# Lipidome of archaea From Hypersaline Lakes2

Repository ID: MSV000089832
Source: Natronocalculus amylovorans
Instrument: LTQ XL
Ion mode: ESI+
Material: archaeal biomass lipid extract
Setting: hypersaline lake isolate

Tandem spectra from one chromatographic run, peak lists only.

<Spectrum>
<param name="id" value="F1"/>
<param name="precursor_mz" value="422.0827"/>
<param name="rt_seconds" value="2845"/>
<mz>376.226 190.009 404.293 283.156 363.204 286.193 394.125</mz>
<rel_int>10000 6370 4188 3395 2551 2000 1997</rel_int>
</Spectrum>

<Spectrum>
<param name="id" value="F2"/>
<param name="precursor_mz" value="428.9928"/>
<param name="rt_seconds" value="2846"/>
<mz>384.066 234.871 411.950 385.126 338.160 381.871 411.065 336.239 383.175 426.969 366.063 408.924 356.146 412.970</mz>
<rel_int>10000 2451 1923 1718 1642 1625 1583 867 815 790 695 638 493 422</rel_int>
</Spectrum>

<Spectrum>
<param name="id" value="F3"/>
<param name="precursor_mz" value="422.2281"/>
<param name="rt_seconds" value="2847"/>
<mz>419.989 402.988 405.088 404.258 239.063 362.900 374.961 208.834 387.152 376.902 374.180 360.939 405.916 384.928 293.946 414.124 170.998 385.954</mz>
<rel_int>10000 4048 3750 2937 2063 1068 1031 977 710 663 628 591 565 532 494 487 469 468</rel_int>
</Spectrum>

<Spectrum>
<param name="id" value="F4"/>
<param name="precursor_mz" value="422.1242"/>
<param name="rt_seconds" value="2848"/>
<mz>404.013 241.860 354.741</mz>
<rel_int>10000 8503 5226</rel_int>
</Spectrum>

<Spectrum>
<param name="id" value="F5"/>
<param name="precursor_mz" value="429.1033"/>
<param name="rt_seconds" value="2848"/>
<mz>383.981 234.968 411.942 385.124 338.167 381.971 411.072 426.973 336.260 356.116 366.095 408.930 413.004</mz>
<rel_int>10000 2300 1780 1746 1641 1565 1272 809 667 612 607 583 410</rel_int>
</Spectrum>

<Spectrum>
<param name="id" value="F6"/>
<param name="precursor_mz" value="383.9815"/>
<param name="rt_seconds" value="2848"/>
<mz>338.130 339.198 336.143</mz>
<rel_int>10000 1307 1152</rel_int>
</Spectrum>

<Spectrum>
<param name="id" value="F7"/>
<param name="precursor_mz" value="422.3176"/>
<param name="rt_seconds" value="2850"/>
<mz>419.979 405.153 404.212 376.137 239.109 403.076 86.115 402.307 360.928 386.694 362.979 405.930 384.817 303.141 374.948 276.834 362.204 208.947 377.142 127.053 365.181</mz>
<rel_int>10000 3005 2411 1874 1865 1495 1401 1143 1108 1104 1072 986 698 633 600 589 561 535 529 515 472</rel_int>
</Spectrum>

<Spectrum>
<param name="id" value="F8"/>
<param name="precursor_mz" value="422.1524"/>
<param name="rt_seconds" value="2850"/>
<mz>422.156 376.061 360.368 302.935 392.131</mz>
<rel_int>10000 2715 1059 630 335</rel_int>
</Spectrum>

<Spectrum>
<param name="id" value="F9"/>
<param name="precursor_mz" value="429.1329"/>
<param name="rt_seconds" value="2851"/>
<mz>384.082 234.953 384.988 411.850 382.042 338.204 411.019 426.920 366.064 336.232 356.069 408.934 412.842 410.140</mz>
<rel_int>10000 2671 2484 2437 2117 1692 1508 973 967 948 808 742 560 500</rel_int>
</Spectrum>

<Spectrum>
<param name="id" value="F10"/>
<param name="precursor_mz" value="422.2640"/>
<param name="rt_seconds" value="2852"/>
<mz>419.980 404.368 403.080 405.057 86.120 239.163 377.093 374.971 363.038 384.850 361.110 376.118 293.957 374.085 353.212 336.278 405.749 387.127 281.083</mz>
<rel_int>10000 3027 2399 2169 1924 1368 1140 1129 1014 981 806 708 635 583 567 526 493 423 415</rel_int>
</Spectrum>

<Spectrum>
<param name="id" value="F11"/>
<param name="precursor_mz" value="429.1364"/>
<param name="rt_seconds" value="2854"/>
<mz>384.006 411.848 234.938 385.129 382.114 338.186 410.999 366.033 426.916 336.240 408.919 356.061 413.063</mz>
<rel_int>10000 2479 2300 1818 1476 1422 1331 784 728 712 601 595 403</rel_int>
</Spectrum>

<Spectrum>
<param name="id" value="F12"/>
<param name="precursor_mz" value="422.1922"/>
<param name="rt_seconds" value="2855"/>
<mz>420.044 402.933 404.050 405.007 239.105 375.989 362.005 377.014 386.212 360.830 127.115 362.834 208.918 385.005 374.463 336.972 321.233</mz>
<rel_int>10000 4073 3793 3776 2123 1429 1016 888 712 687 564 549 537 523 504 469 425</rel_int>
</Spectrum>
